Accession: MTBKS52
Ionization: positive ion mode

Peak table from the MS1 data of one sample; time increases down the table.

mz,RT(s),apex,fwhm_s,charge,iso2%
481.111,131,1.2e1,3,-,-
145.059,132,1.0e1,5,-,-
154.970,132,5.1e0,4,-,-
132.108,132,5.1e0,2,-,-
201.015,132,1.2e1,5,-,-
139.969,132,9.1e0,6,-,-
117.940,132,8.2e0,5,-,-
155.009,133,3.2e1,10,-,-
492.226,134,4.1e0,4,-,-
143.968,134,1.1e1,7,-,-
186.960,135,1.9e1,5,-,-
114.978,135,1.1e1,4,-,-
128.957,135,3.1e1,26,-,-
123.049,135,4.1e0,3,-,-
185.994,136,1.6e1,4,-,-
358.219,136,8.0e0,3,-,-
111.024,136,1.6e1,8,-,-
100.511,136,7.1e0,4,-,-
145.938,137,1.1e1,6,-,-
115.972,137,6.1e0,4,-,-
145.969,139,8.1e0,4,-,-
115.967,139,6.1e0,4,-,-
139.971,139,1.1e1,4,-,-
109.034,139,4.1e0,3,-,-
189.132,140,2.8e1,3,-,-
201.017,140,9.1e0,4,-,-
203.055,140,5.1e0,6,-,-
120.085,141,6.1e0,4,-,-
348.187,141,4.1e0,4,-,-
143.964,142,1.1e1,6,-,-
155.006,143,2.9e1,4,-,-
111.984,143,8.2e0,4,-,-
179.057,143,1.1e1,4,-,-
201.013,144,1.8e1,7,-,-
115.970,144,1.3e1,5,-,-
215.144,144,9.1e0,5,-,-
305.131,146,2.0e1,3,-,-
142.971,146,9.1e0,6,-,-
110.023,146,6.1e0,6,-,-
186.961,148,1.9e1,3,-,-
100.516,148,4.1e0,4,-,-
153.129,148,4.1e0,4,-,-
368.150,148,4.1e0,4,-,-
158.008,149,7.1e0,2,-,-
131.967,149,5.1e0,3,-,-
111.979,150,8.1e0,4,-,-
219.976,151,4.3e1,4,-,-
247.973,151,3.8e1,3,-,-
115.977,151,7.1e0,5,-,-
189.964,152,2.6e1,3,-,-
112.016,153,5.1e0,4,-,-
103.059,153,1.6e1,3,-,-
107.053,153,1.0e1,4,-,-
149.069,154,2.0e1,3,-,-
130.973,154,2.8e1,11,-,-
338.113,154,1.5e1,4,-,-
169.991,154,7.1e0,6,-,-
110.018,154,7.1e0,4,-,-
117.945,155,5.1e0,4,-,-
158.968,155,4.4e1,4,-,-
137.062,155,1.8e1,3,-,-
111.024,156,1.7e1,12,-,-
156.974,156,5.1e0,7,-,-
153.015,156,4.1e0,5,-,-
185.989,157,1.4e1,5,-,-
362.212,157,1.1e1,2,-,-
115.973,157,1.1e1,3,-,-
368.111,157,4.0e1,3,-,-
112.024,158,8.1e0,4,-,-
384.129,158,3.9e1,3,-,-
145.942,158,1.0e1,5,-,-
111.979,158,7.1e0,4,-,-
307.092,158,5.7e0,6,-,-
370.012,159,4.4e1,2,-,-
115.967,160,7.1e0,3,-,-
143.966,160,8.1e0,6,-,-
110.018,160,7.1e0,7,-,-
114.082,160,5.1e0,5,-,-
194.123,160,4.1e0,4,-,-
193.939,161,6.1e0,6,-,-
262.868,161,5.1e0,3,-,-
185.995,162,1.5e1,8,-,-
308.100,163,3.8e1,4,-,-
130.053,163,6.1e0,4,-,-
129.957,163,5.1e0,4,-,-
149.037,163,4.6e0,2,-,-
236.945,163,4.1e0,4,-,-
121.123,164,6.1e0,3,-,-
201.133,164,1.0e1,4,-,-
200.147,166,5.1e0,4,-,-
111.023,167,1.7e1,5,-,-
220.056,167,1.2e1,3,-,-
260.057,167,7.1e0,3,-,-
158.088,168,5.1e0,6,-,-
155.009,168,3.2e1,12,-,-
186.964,169,2.5e1,6,-,-
201.018,169,1.6e1,4,-,-
111.987,169,1.1e1,7,-,-
138.061,170,5.1e0,3,-,-
159.035,171,2.8e1,2,-,-
